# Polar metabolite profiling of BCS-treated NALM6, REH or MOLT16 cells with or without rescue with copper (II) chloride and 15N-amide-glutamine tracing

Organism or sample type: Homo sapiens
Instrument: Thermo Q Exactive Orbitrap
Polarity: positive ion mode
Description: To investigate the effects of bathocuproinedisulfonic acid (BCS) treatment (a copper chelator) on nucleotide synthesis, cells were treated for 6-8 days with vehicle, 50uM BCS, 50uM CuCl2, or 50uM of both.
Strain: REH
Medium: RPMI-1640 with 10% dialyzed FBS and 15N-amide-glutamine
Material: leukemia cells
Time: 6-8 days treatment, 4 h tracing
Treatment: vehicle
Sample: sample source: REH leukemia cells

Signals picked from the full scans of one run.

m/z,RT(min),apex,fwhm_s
234.060,9.40,2.9e5,25
99.055,9.40,2.8e5,13
277.102,9.40,2.7e5,20
292.102,9.40,2.6e5,23
375.051,9.40,2.6e5,16
136.039,9.40,2.5e5,38
137.071,9.40,2.5e5,15
742.089,9.40,2.5e5,7
164.085,9.40,2.4e5,31
201.087,9.40,2.4e5,15
287.086,9.40,2.2e5,23
229.081,9.40,2.2e5,16
421.107,9.40,2.1e5,9
172.133,9.40,2.1e5,16
181.061,9.40,1.9e5,18
419.110,9.40,1.9e5,7
517.130,9.40,1.8e5,7
463.119,9.40,1.7e5,17
342.101,9.40,1.7e5,10
183.077,9.40,1.5e5,13
208.082,9.40,1.5e5,12
552.102,9.40,1.4e5,9
414.059,9.40,1.3e5,10
118.079,9.42,7.4e5,38
368.081,9.42,5.7e5,17
202.071,9.42,3.5e5,28
265.102,9.42,3.3e5,19
352.086,9.42,3.2e5,26
433.091,9.42,2.6e5,16
149.082,9.42,2.3e5,13
258.053,9.42,2.2e5,15
458.085,9.42,2.1e5,17
373.036,9.42,2.1e5,12
446.107,9.42,1.9e5,12
250.104,9.42,1.3e5,16
269.105,9.42,1.3e5,15
279.090,9.42,1.2e5,9
399.011,9.45,9.0e5,17
351.042,9.45,8.4e5,13
303.081,9.45,7.0e5,15
429.058,9.45,6.7e5,10
393.102,9.45,6.4e5,16
227.066,9.45,6.2e5,10
433.107,9.45,6.0e5,20
364.097,9.45,5.2e5,10
743.087,9.45,4.4e5,10
214.032,9.45,4.1e5,10
270.053,9.45,3.3e5,28
213.087,9.45,2.9e5,22
318.080,9.45,2.8e5,19
435.019,9.45,2.2e5,13
259.092,9.45,2.2e5,26
385.068,9.45,2.0e5,10
175.043,9.45,2.0e5,16
264.084,9.45,1.9e5,9
431.092,9.45,1.7e5,15
216.050,9.45,1.7e5,18
290.097,9.47,8.9e5,9
173.056,9.47,8.9e5,18
231.061,9.47,8.6e5,7
264.071,9.47,8.4e5,17
185.056,9.47,6.8e5,22
146.045,9.47,5.9e5,22
316.063,9.47,5.2e5,13
296.096,9.47,5.2e5,15
213.048,9.47,4.6e5,7
214.071,9.47,4.3e5,26
164.056,9.47,4.2e5,10
230.027,9.47,4.1e5,12
350.118,9.47,3.8e5,16
249.071,9.47,3.6e5,9
195.077,9.47,3.5e5,15
222.097,9.47,3.1e5,15
398.015,9.47,2.8e5,10
301.051,9.47,2.8e5,12
312.091,9.47,2.7e5,28
320.107,9.47,2.5e5,16
344.057,9.47,2.3e5,15
189.051,9.47,2.3e5,9
290.086,9.47,2.2e5,18
430.090,9.47,2.2e5,20
235.092,9.47,2.1e5,18
376.086,9.47,1.9e5,9
272.075,9.47,1.8e5,10
177.066,9.47,1.8e5,13
449.103,9.47,1.7e5,10
200.025,9.47,1.6e5,7
359.107,9.47,1.6e5,18
126.019,9.47,1.5e5,10
267.118,9.47,1.5e5,6
124.063,9.47,1.4e5,10
247.092,9.52,9.7e5,18
391.097,9.52,9.5e5,18
302.097,9.52,7.0e5,18
155.043,9.52,5.7e5,6
369.052,9.52,5.6e5,7
285.069,9.52,3.9e5,12
281.061,9.52,3.9e5,28
217.082,9.52,3.9e5,20
371.040,9.52,3.2e5,15
127.039,9.52,3.1e5,34
170.044,9.52,2.8e5,16
203.103,9.52,2.7e5,12
315.080,9.52,2.5e5,13
205.082,9.52,2.5e5,13
248.123,9.52,2.4e5,20
113.071,9.52,2.3e5,19
74.060,9.52,2.2e5,34
256.092,9.52,2.1e5,18
346.061,9.52,2.0e5,18
132.102,9.52,2.0e5,6
196.082,9.52,1.9e5,6
189.087,9.52,1.9e5,18
377.117,9.52,1.7e5,13
366.101,9.52,1.6e5,15
100.039,9.52,1.6e5,55
262.102,9.52,1.5e5,12
129.066,9.52,1.5e5,7
319.076,9.52,1.5e5,7
423.123,9.52,1.3e5,18
251.185,9.52,1.3e5,7
261.070,9.52,1.2e5,9
329.003,9.52,1.0e5,10
252.107,9.55,9.8e5,12
338.118,9.55,7.4e5,13
172.061,9.55,6.6e5,10
85.028,9.55,5.8e5,19
507.114,9.55,4.2e5,6
85.052,9.55,2.1e5,15
240.107,9.55,1.5e5,9
130.065,9.55,1.4e5,13
79.043,9.55,1.2e5,7
327.006,9.55,1.2e5,15
90.091,9.57,1.8e5,42
107.066,9.59,1.7e5,7
80.050,9.59,1.7e5,16
145.050,9.59,1.7e5,35
367.094,9.59,1.7e5,9
76.039,9.62,7.6e5,18
98.984,9.62,6.1e5,10
198.051,9.62,4.8e5,15
156.042,9.62,3.6e5,17
232.092,9.62,3.2e5,15
317.081,9.62,2.0e5,10
298.038,9.62,1.8e5,32
75.031,9.62,1.6e5,15
102.091,9.62,1.2e5,32
148.108,9.64,9.6e5,12
110.057,9.64,8.0e5,16
516.152,9.64,6.4e5,13
222.029,9.64,5.9e5,12
538.135,9.64,5.4e5,15
241.081,9.64,5.2e5,13
399.128,9.64,5.1e5,10
389.120,9.64,5.1e5,6
296.130,9.64,5.0e5,183
368.089,9.64,4.6e5,12
126.055,9.64,4.2e5,39
242.126,9.64,3.8e5,17
71.073,9.64,2.2e5,6
96.044,9.67,6.8e5,23
295.112,9.67,4.2e5,20
427.104,9.67,3.1e5,12
238.045,9.67,3.0e5,16
166.063,9.67,2.7e5,9
604.060,9.67,2.6e5,15
298.095,9.67,2.5e5,17
136.112,9.67,2.2e5,124
117.102,9.67,1.7e5,49
182.091,9.67,1.5e5,16
130.034,9.67,1.0e5,12
83.060,9.69,8.0e5,60
81.045,9.69,7.3e5,9
85.041,9.69,4.3e5,16
237.108,9.72,3.7e5,20
252.087,9.72,3.4e5,13
80.973,9.72,3.0e5,9
145.069,9.72,2.3e5,15
410.072,9.72,1.4e5,17
86.096,9.74,6.4e5,17
181.090,9.74,6.0e5,22
280.135,9.74,5.3e5,190
184.089,9.74,4.5e5,16
184.099,9.74,4.2e5,13
146.165,9.74,3.0e5,39
195.123,9.74,2.7e5,118
300.090,9.74,2.6e5,13
446.067,9.74,2.5e5,13
166.026,9.74,2.3e5,22
660.145,9.74,2.3e5,16
403.133,9.74,2.0e5,9
174.076,9.74,1.7e5,19
184.141,9.77,9.5e5,19
340.026,9.77,3.3e5,15
173.202,9.77,2.6e5,130
710.113,9.79,6.7e5,9
351.074,9.79,2.2e5,17
157.061,9.79,2.2e5,25
351.115,9.79,1.6e5,10
421.334,9.79,1.6e5,41
